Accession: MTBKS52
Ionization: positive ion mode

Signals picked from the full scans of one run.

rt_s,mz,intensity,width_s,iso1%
886,530.391,6.0e1,6,-
886,542.197,3.6e1,6,-
886,580.580,2.1e1,4,-
887,506.253,6.4e1,10,-
887,967.547,4.1e1,6,44
887,692.430,3.0e1,7,-
887,354.332,4.1e1,4,-
887,592.571,2.7e1,17,-
887,622.614,2.3e1,7,-
887,536.501,2.2e1,4,-
888,383.185,3.7e1,4,-
888,634.625,2.5e1,6,-
888,528.425,2.5e1,4,-
888,1025.448,2.0e1,4,-
888,509.419,8.7e1,3,-
888,184.984,7.6e1,11,-
888,454.219,6.4e1,4,68
888,851.518,4.8e1,3,-
888,639.131,2.7e1,3,-
889,186.979,4.2e1,5,-
889,527.236,2.2e1,9,-
889,967.538,2.1e1,4,-
889,618.579,2.5e1,4,-
890,284.911,2.8e1,8,-
890,532.483,2.0e1,8,-
890,314.276,6.9e1,5,-
890,566.565,2.2e1,6,-
891,352.172,5.9e1,4,-
891,520.477,2.8e1,5,-
891,552.539,3.2e1,5,-
892,223.989,2.6e1,7,-
892,450.264,2.2e1,7,-
892,314.272,8.5e1,8,-
892,562.525,2.7e1,14,-
892,633.419,2.5e1,4,-
892,480.440,2.5e1,5,-
892,518.458,2.3e1,4,-
892,616.397,2.3e1,10,-
892,576.540,2.1e1,10,-
892,550.520,2.1e1,4,-
893,600.408,4.3e1,6,-
893,564.550,2.8e1,2,-
893,618.592,2.5e1,4,56
893,599.406,3.6e1,5,-
894,186.982,4.6e1,7,-
894,536.507,3.1e1,9,-
894,687.123,2.7e1,9,-
894,291.610,2.4e1,13,-
895,510.496,3.6e1,10,-
895,506.244,3.2e1,6,-
895,648.637,2.1e1,8,-
895,508.480,3.6e1,3,-
895,648.629,2.5e1,4,-
895,524.510,2.4e1,4,-
896,466.261,2.5e1,5,-
896,239.234,2.3e1,6,-
896,284.912,3.5e1,4,-
896,544.210,3.3e1,3,-
896,550.529,2.5e1,4,-
896,532.484,2.1e1,6,-
896,992.536,2.0e1,3,66
897,245.878,4.3e1,10,-
897,620.607,3.4e1,10,-
897,145.957,3.1e1,5,-
897,142.990,2.9e1,13,-
897,552.535,2.7e1,5,-
897,650.650,2.7e1,3,-
898,184.983,9.7e1,9,-
898,449.257,6.1e1,16,-
898,354.335,5.1e1,4,-
898,336.322,4.1e1,7,-
898,1025.474,3.1e1,8,-
898,376.314,9.0e1,6,26
898,140.994,5.9e1,17,-
898,622.624,2.4e1,7,-
898,291.609,2.4e1,11,-
899,467.271,8.9e1,25,-
899,580.201,4.6e1,5,-
899,304.970,4.2e1,9,-
899,284.902,3.9e1,3,-
899,509.268,3.6e1,6,-
899,687.134,2.8e1,6,-
899,494.475,2.2e1,6,-
899,485.281,7.8e1,18,-
899,790.518,5.3e1,4,-
899,642.459,3.4e1,5,-
899,145.953,3.3e1,5,-
899,223.985,3.2e1,3,-
899,544.199,3.0e1,2,-
899,576.549,2.8e1,4,-
899,554.547,2.3e1,3,-
899,450.271,2.1e1,3,-
899,526.528,2.1e1,12,-
900,263.233,7.9e1,3,-
900,243.885,7.8e1,17,-
900,529.245,6.5e1,7,-
900,831.501,4.5e1,4,-
900,165.990,3.9e1,7,-
900,545.193,2.3e1,3,-
900,748.464,4.2e1,3,-
900,634.618,2.8e1,9,-
900,824.543,2.4e1,5,-
900,648.649,2.2e1,3,-
901,302.974,9.2e1,18,-
901,271.086,3.3e1,5,-
901,568.578,2.7e1,11,-
901,610.617,2.6e1,5,-
901,616.567,2.4e1,9,-
901,596.602,2.1e1,4,-
901,689.125,2.0e1,18,-
901,713.482,5.8e1,8,-
901,551.420,4.1e1,3,-
901,536.516,3.8e1,8,-
901,641.120,3.8e1,8,-
901,632.597,3.2e1,16,-
902,243.881,8.1e1,9,-
902,449.267,6.7e1,4,-
902,554.418,3.2e1,9,-
902,562.530,2.9e1,8,-
902,526.537,2.4e1,5,-
902,543.198,8.7e1,27,-
902,468.273,2.8e1,8,-
902,767.440,2.8e1,6,-
902,603.408,2.5e1,4,-
902,1013.530,2.4e1,7,71
902,643.125,2.2e1,5,-
902,313.902,2.1e1,5,-
902,644.599,2.1e1,8,-
903,976.554,4.7e1,4,-
903,969.568,3.6e1,10,73
903,534.501,3.3e1,6,-
903,603.395,3.0e1,5,-
903,554.547,2.8e1,3,-
903,506.467,2.5e1,15,-
903,538.198,2.1e1,11,-
903,100.010,6.6e1,40,-
903,550.522,4.4e1,4,-
903,643.254,4.4e1,4,-
903,608.607,3.4e1,14,-
903,559.384,3.2e1,6,-
903,576.540,3.0e1,5,-
903,110.016,2.5e1,14,-
904,991.539,6.9e1,16,-
904,542.203,6.4e1,25,-
904,282.278,4.9e1,5,-
904,969.556,4.6e1,20,-
904,549.509,2.3e1,4,-
904,737.472,6.9e1,3,-
904,730.504,5.2e1,7,-
904,606.589,3.7e1,11,55
904,714.478,3.3e1,7,-
904,508.488,3.2e1,9,-
904,620.261,3.0e1,3,-
904,582.224,3.0e1,8,-
904,223.988,2.9e1,5,-
904,453.781,2.6e1,10,-
904,117.962,2.6e1,10,-
905,141.984,9.8e1,4,-
905,385.198,3.8e1,7,-
905,339.283,3.4e1,3,-
905,574.526,3.3e1,8,-
905,580.208,3.2e1,10,-
905,627.332,3.0e1,3,-
905,684.147,2.7e1,10,-
905,544.202,2.5e1,5,-
905,385.192,3.8e1,6,-
905,494.463,3.1e1,7,-
905,970.574,3.1e1,4,-
905,357.294,3.0e1,2,-
906,976.567,5.4e1,4,-
906,687.135,2.3e1,12,-
906,555.555,2.1e1,4,-
906,515.355,4.8e1,2,-
906,239.235,2.7e1,8,-
906,632.608,2.7e1,9,-
906,100.957,2.7e1,15,-
907,113.014,9.6e1,44,-
907,142.991,4.3e1,9,-
907,622.612,4.1e1,6,-
907,560.514,3.7e1,12,-
907,773.500,2.9e1,5,-
907,660.625,2.7e1,7,-
907,532.475,2.5e1,6,-
907,165.990,5.7e1,31,-
907,592.572,5.0e1,13,-
907,566.556,4.5e1,13,-
907,284.907,3.9e1,5,-
907,138.976,3.3e1,18,-
907,512.512,3.0e1,14,53
907,545.192,2.2e1,5,-
908,559.372,4.3e1,6,-
908,636.627,2.9e1,5,-
908,765.520,2.8e1,4,-
908,223.986,4.5e1,9,-
908,509.276,4.1e1,5,-
908,510.494,3.8e1,9,-
908,624.638,3.3e1,9,-
908,117.960,2.5e1,5,-
908,614.549,2.1e1,4,-
909,480.444,2.4e1,6,-
